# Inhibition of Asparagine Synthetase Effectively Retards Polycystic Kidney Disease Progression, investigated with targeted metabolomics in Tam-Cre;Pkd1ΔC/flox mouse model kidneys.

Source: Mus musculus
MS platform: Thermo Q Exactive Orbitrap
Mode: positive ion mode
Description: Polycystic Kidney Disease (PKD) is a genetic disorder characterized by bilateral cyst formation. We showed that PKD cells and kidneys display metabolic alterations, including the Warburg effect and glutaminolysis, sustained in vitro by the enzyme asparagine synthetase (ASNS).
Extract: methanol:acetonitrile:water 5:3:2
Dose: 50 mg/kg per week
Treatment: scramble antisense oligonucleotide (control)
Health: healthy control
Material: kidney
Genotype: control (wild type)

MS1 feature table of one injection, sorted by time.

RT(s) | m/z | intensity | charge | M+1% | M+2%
226 | 206.140 | 1.7e5 | - | - | -
226 | 766.574 | 1.6e5 | - | - | -
226 | 730.538 | 1.6e5 | 1 | 52 | -
226 | 150.128 | 1.4e5 | - | - | -
226 | 182.190 | 1.2e5 | - | - | -
226 | 90.067 | 1.2e5 | - | - | -
226 | 84.510 | 1.1e5 | - | - | -
226 | 122.097 | 1.1e5 | - | - | -
226 | 81.619 | 1.1e5 | - | - | -
226 | 746.607 | 1.1e5 | - | - | -
226 | 799.545 | 1.1e5 | - | - | -
226 | 84.286 | 1.0e5 | - | - | -
226 | 114.091 | 1.0e5 | - | - | -
226 | 87.401 | 9.1e4 | - | - | -
226 | 788.523 | 7.8e4 | - | - | -
227 | 230.140 | 1.3e6 | 1 | 18 | -
227 | 200.972 | 1.2e6 | - | - | -
227 | 118.086 | 1.2e6 | - | - | -
227 | 224.989 | 9.5e5 | 1 | 13 | -
227 | 354.932 | 6.9e5 | - | - | -
227 | 182.962 | 6.9e5 | - | - | -
227 | 818.606 | 5.3e5 | 1 | 52 | -
227 | 315.929 | 4.7e5 | - | - | -
227 | 156.042 | 3.9e5 | - | - | -
227 | 572.335 | 3.2e5 | 1 | 35 | -
227 | 744.591 | 2.5e5 | - | - | -
227 | 226.216 | 1.9e5 | - | - | -
227 | 241.204 | 1.4e6 | 2 | 32 | -
227 | 332.916 | 9.9e5 | - | - | -
227 | 312.633 | 7.2e5 | - | - | -
227 | 291.890 | 6.5e5 | - | - | -
227 | 311.633 | 4.9e5 | 2 | 55 | -
227 | 101.009 | 2.1e5 | - | - | -
227 | 119.528 | 1.8e6 | - | - | -
227 | 330.916 | 1.8e6 | - | - | -
227 | 142.991 | 1.7e6 | - | - | -
227 | 101.509 | 1.6e6 | - | - | -
227 | 161.970 | 1.5e6 | - | - | -
227 | 145.954 | 1.2e6 | - | - | -
227 | 112.517 | 1.1e6 | - | - | -
227 | 143.981 | 1.0e6 | - | - | -
227 | 108.518 | 9.3e5 | - | - | -
227 | 92.504 | 9.1e5 | - | - | -
227 | 228.008 | 8.3e5 | - | - | -
227 | 120.526 | 7.9e5 | - | - | -
227 | 412.740 | 7.8e5 | 2 | 67 | -
227 | 334.912 | 7.0e5 | - | - | -
227 | 184.485 | 6.4e5 | - | - | -
227 | 187.981 | 6.4e5 | - | - | -
227 | 95.044 | 6.3e5 | - | - | -
227 | 118.028 | 6.0e5 | - | - | -
227 | 163.965 | 5.9e5 | - | - | -
227 | 332.911 | 5.8e5 | - | - | -
227 | 307.900 | 5.7e5 | - | - | -
227 | 91.006 | 5.6e5 | - | - | -
227 | 183.010 | 5.6e5 | - | - | -
227 | 293.885 | 5.3e5 | - | - | -
227 | 190.978 | 5.2e5 | - | - | -
227 | 102.509 | 4.9e5 | - | - | -
227 | 182.022 | 4.5e5 | - | - | -
227 | 114.526 | 4.4e5 | - | - | -
227 | 125.972 | 4.2e5 | - | - | -
227 | 133.031 | 4.1e5 | - | - | -
227 | 370.246 | 4.0e5 | - | - | -
227 | 423.262 | 4.0e5 | - | - | -
227 | 413.738 | 3.9e5 | 2 | 68 | -
227 | 145.981 | 3.7e5 | - | - | -
227 | 134.530 | 3.5e5 | - | - | -
227 | 83.038 | 3.3e5 | - | - | -
227 | 142.984 | 3.0e5 | - | - | -
227 | 336.908 | 1.9e5 | - | - | -
227 | 289.889 | 1.8e6 | - | - | -
227 | 120.026 | 1.4e6 | - | - | -
227 | 133.530 | 1.3e6 | - | - | -
227 | 117.960 | 1.2e6 | - | - | -
227 | 185.983 | 1.1e6 | - | - | -
227 | 100.011 | 1.1e6 | - | - | -
227 | 181.014 | 1.0e6 | - | - | -
227 | 151.035 | 1.0e6 | - | - | -
227 | 211.011 | 8.0e5 | - | - | -
227 | 291.885 | 7.7e5 | - | - | -
227 | 78.999 | 7.6e5 | - | - | -
227 | 69.994 | 6.6e5 | - | - | -
227 | 424.759 | 6.2e5 | 2 | 68 | -
227 | 94.547 | 6.2e5 | - | - | -
227 | 794.598 | 6.1e5 | - | - | -
227 | 121.023 | 5.4e5 | - | - | -
227 | 132.032 | 5.2e5 | - | - | -
227 | 380.742 | 4.6e5 | - | - | -
227 | 133.032 | 4.5e5 | - | - | -
227 | 133.975 | 3.8e5 | - | - | -
227 | 83.536 | 3.3e5 | - | - | -
227 | 762.592 | 3.2e5 | - | - | -
227 | 144.989 | 3.1e5 | - | - | -
227 | 158.972 | 2.9e5 | - | - | -
227 | 152.047 | 2.9e5 | - | - | -
227 | 202.996 | 2.9e5 | - | - | -
227 | 208.015 | 2.8e5 | - | - | -
227 | 736.576 | 2.7e5 | - | - | -
227 | 288.892 | 2.7e5 | - | - | -
227 | 153.959 | 2.6e5 | - | - | -
227 | 124.964 | 2.5e5 | - | - | -
227 | 92.005 | 2.4e5 | - | - | -
227 | 87.510 | 2.4e5 | - | - | -
227 | 407.258 | 2.3e5 | - | - | -
227 | 750.543 | 2.1e5 | - | - | -
227 | 185.627 | 1.6e5 | - | - | -
227 | 158.096 | 1.6e5 | - | - | -
227 | 331.915 | 1.6e5 | - | - | -
228 | 379.243 | 1.6e6 | 2 | 48 | -
228 | 153.993 | 9.8e5 | - | - | -
228 | 91.009 | 9.0e5 | - | - | -
228 | 131.021 | 8.7e5 | - | - | -
228 | 73.532 | 8.7e5 | - | - | -
228 | 185.997 | 8.4e5 | - | - | -
228 | 101.012 | 8.3e5 | - | - | -
228 | 102.536 | 7.5e5 | - | - | -
228 | 94.546 | 6.5e5 | - | - | -
228 | 106.520 | 5.3e5 | - | - | -
228 | 114.558 | 5.3e5 | - | - | -
228 | 101.010 | 5.3e5 | - | - | -
228 | 123.040 | 5.2e5 | - | - | -
228 | 196.993 | 4.8e5 | - | - | -
228 | 390.727 | 4.8e5 | - | - | -
228 | 286.892 | 4.6e5 | - | - | -
228 | 415.772 | 4.5e5 | - | - | -
228 | 118.017 | 4.2e5 | - | - | -
228 | 267.126 | 4.1e5 | - | - | -
228 | 422.761 | 3.9e5 | - | - | -
228 | 176.492 | 3.8e5 | - | - | -
228 | 114.518 | 3.5e5 | - | - | -
228 | 160.984 | 3.5e5 | - | - | -
228 | 327.918 | 3.2e5 | - | - | -
228 | 117.024 | 3.2e5 | - | - | -
228 | 329.919 | 3.2e5 | - | - | -
228 | 102.553 | 2.5e5 | - | - | -
228 | 237.020 | 2.4e5 | - | - | -
228 | 326.937 | 2.2e5 | - | - | -
228 | 140.962 | 1.1e6 | - | - | -
228 | 131.022 | 8.4e5 | - | - | -
228 | 113.528 | 7.4e5 | - | - | -
228 | 119.514 | 5.7e5 | - | - | -
228 | 154.979 | 4.2e5 | - | - | -
228 | 313.929 | 3.1e5 | - | - | -
228 | 130.035 | 3.0e5 | - | - | -
228 | 497.724 | 2.9e5 | - | - | -
228 | 271.894 | 2.7e5 | - | - | -
228 | 504.713 | 2.5e5 | - | - | -
228 | 495.728 | 1.6e5 | - | - | -
228 | 74.033 | 1.6e5 | - | - | -
228 | 81.521 | 1.9e6 | - | - | -
228 | 430.748 | 1.7e6 | 2 | 67 | -
228 | 154.967 | 1.7e6 | - | - | -
228 | 167.013 | 1.4e6 | - | - | -
228 | 122.547 | 1.4e6 | - | - | -
228 | 125.986 | 1.1e6 | - | - | -
228 | 168.999 | 1.0e6 | - | - | -
228 | 438.298 | 8.3e5 | - | - | -
228 | 96.011 | 8.1e5 | - | - | -
228 | 175.492 | 7.2e5 | - | - | -
228 | 127.972 | 7.2e5 | - | - | -
228 | 380.240 | 7.0e5 | - | - | -
228 | 351.283 | 5.9e5 | - | - | -
228 | 436.766 | 5.4e5 | 2 | 80 | -
228 | 444.764 | 5.2e5 | 1 | 39 | -
228 | 131.035 | 5.2e5 | - | - | -
228 | 96.515 | 5.0e5 | - | - | -
228 | 478.329 | 4.6e5 | - | - | -
228 | 119.515 | 4.3e5 | - | - | -
228 | 271.917 | 3.9e5 | - | - | -
228 | 203.022 | 3.8e5 | - | - | -
228 | 169.977 | 3.7e5 | - | - | -
228 | 424.778 | 3.6e5 | - | - | -
228 | 193.999 | 3.6e5 | - | - | -
228 | 92.006 | 3.5e5 | - | - | -
228 | 405.740 | 3.5e5 | - | - | -
228 | 196.997 | 3.5e5 | - | - | -
228 | 177.981 | 2.9e5 | - | - | -
228 | 182.980 | 2.9e5 | - | - | -
228 | 157.989 | 2.8e5 | - | - | -
228 | 429.206 | 2.7e5 | - | - | -
228 | 793.558 | 1.9e5 | - | - | -
228 | 164.994 | 1.8e5 | - | - | -
228 | 428.707 | 1.8e5 | - | - | -
228 | 407.756 | 1.9e6 | 1 | 20 | -
228 | 105.016 | 1.8e6 | - | - | -
228 | 406.748 | 1.8e6 | 2 | 68 | -
228 | 415.261 | 1.7e6 | 2 | 44 | -
228 | 411.740 | 1.5e6 | 2 | 49 | -
228 | 138.995 | 1.4e6 | - | - | -
228 | 108.023 | 1.2e6 | - | - | -
228 | 117.024 | 9.4e5 | - | - | -
228 | 117.026 | 9.1e5 | - | - | -
228 | 161.494 | 8.9e5 | 2 | 18 | -
228 | 165.983 | 7.6e5 | - | - | -
228 | 172.977 | 7.1e5 | - | - | -
228 | 117.028 | 6.7e5 | - | - | -
228 | 389.727 | 5.8e5 | 2 | 73 | -
228 | 150.996 | 5.4e5 | - | - | -
228 | 166.991 | 4.8e5 | - | - | -
